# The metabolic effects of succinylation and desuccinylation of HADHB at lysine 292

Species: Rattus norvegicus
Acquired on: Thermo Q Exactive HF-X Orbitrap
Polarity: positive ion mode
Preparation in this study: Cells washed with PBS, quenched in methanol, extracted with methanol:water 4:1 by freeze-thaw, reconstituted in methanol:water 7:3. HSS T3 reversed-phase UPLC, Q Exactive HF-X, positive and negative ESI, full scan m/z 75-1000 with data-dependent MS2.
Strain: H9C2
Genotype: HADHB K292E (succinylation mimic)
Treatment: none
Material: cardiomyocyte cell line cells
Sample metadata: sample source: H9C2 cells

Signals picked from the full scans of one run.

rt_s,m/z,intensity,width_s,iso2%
430,630.477,4.9e7,3,9
431,498.402,2.3e8,4,6
431,542.423,1.4e8,4,7
431,503.352,4.9e7,4,6
431,678.480,1.8e7,4,-
431,519.326,1.1e7,5,12
431,437.345,1.1e7,4,-
432,454.376,2.1e8,4,5
432,410.347,8.3e7,5,4
432,459.326,5.9e7,5,4
432,634.455,3.3e7,5,-
432,415.302,2.9e7,3,-
432,393.320,1.1e7,5,-
432,546.398,6.9e7,5,-
432,502.373,6.5e7,5,-
432,551.354,1.7e7,5,5
432,414.319,1.5e7,5,-
433,458.347,4.7e7,5,-
433,590.430,4.6e7,6,-
433,507.329,1.8e7,5,8
433,463.303,1.1e7,5,-
441,644.497,3.3e7,4,8
441,688.523,1.9e7,4,-
442,600.467,6.1e7,4,-
442,605.425,1.6e7,4,7
443,512.415,1.3e8,4,6
443,556.441,1.0e8,5,6
443,517.369,4.3e7,4,6
443,561.398,2.9e7,5,6
443,577.374,1.1e7,5,11
444,468.390,9.4e7,6,5
444,473.343,5.1e7,5,5
444,533.344,1.5e7,5,11
445,424.362,6.7e7,5,4
445,429.318,4.4e7,4,4
445,380.337,2.8e7,5,3
445,363.309,1.8e7,5,3
445,385.294,1.8e7,5,4
445,489.318,1.6e7,5,11
445,407.338,1.6e7,5,5
445,445.291,1.4e7,4,10
454,658.509,2.3e7,4,8
454,702.532,1.4e7,4,-
454,614.481,4.1e7,4,8
455,570.459,6.8e7,5,7
455,619.441,1.4e7,6,8
456,526.430,6.8e7,5,6
457,575.413,2.8e7,5,7
457,531.386,4.6e7,5,6
459,487.360,2.6e7,4,4
459,482.403,1.9e7,4,5
460,473.343,1.2e7,5,4
468,760.580,1.2e7,6,15
469,716.551,1.4e7,5,13
469,672.525,2.4e7,5,9
469,677.476,1.1e7,5,9
470,628.501,4.0e7,5,8
470,633.452,2.1e7,6,8
471,584.476,5.1e7,5,7
473,589.430,3.0e7,7,7
473,540.448,1.7e7,8,5
475,545.405,4.7e7,5,7
477,501.377,2.4e7,6,5
478,496.419,1.1e7,5,6
486,730.570,1.3e7,5,-
487,686.539,1.6e7,5,11
488,691.499,1.6e7,6,9
488,642.516,1.5e7,7,9
489,647.467,2.2e7,7,8
494,603.447,1.3e7,7,9
498,559.418,1.2e7,7,7
505,124.087,1.5e8,3,-
505,83.061,2.6e7,3,-
508,744.580,1.3e7,6,14
510,700.557,2.1e7,6,11
510,705.510,1.8e7,6,-
515,656.528,1.6e7,7,9
515,661.485,1.6e7,9,9
524,617.460,8.4e7,3,7
524,612.507,2.6e7,3,7
524,754.533,2.6e7,2,-
524,780.553,2.0e7,3,-
524,633.435,1.8e7,2,-
524,832.578,1.2e7,3,-
524,104.993,1.9e8,2,-
524,760.580,6.8e7,5,-
524,105.043,5.8e7,3,-
524,758.568,3.9e7,6,-
524,810.600,2.6e7,5,20
524,140.068,2.5e7,2,-
524,808.585,2.3e7,4,-
524,120.102,2.0e7,3,-
524,783.572,2.0e7,3,-
524,784.586,1.9e7,5,-
524,788.613,1.7e7,7,-
524,756.554,1.3e7,3,-
524,357.260,1.1e7,4,-
524,806.564,1.1e7,4,-
525,94.046,1.2e8,3,-
525,703.573,6.6e7,7,-
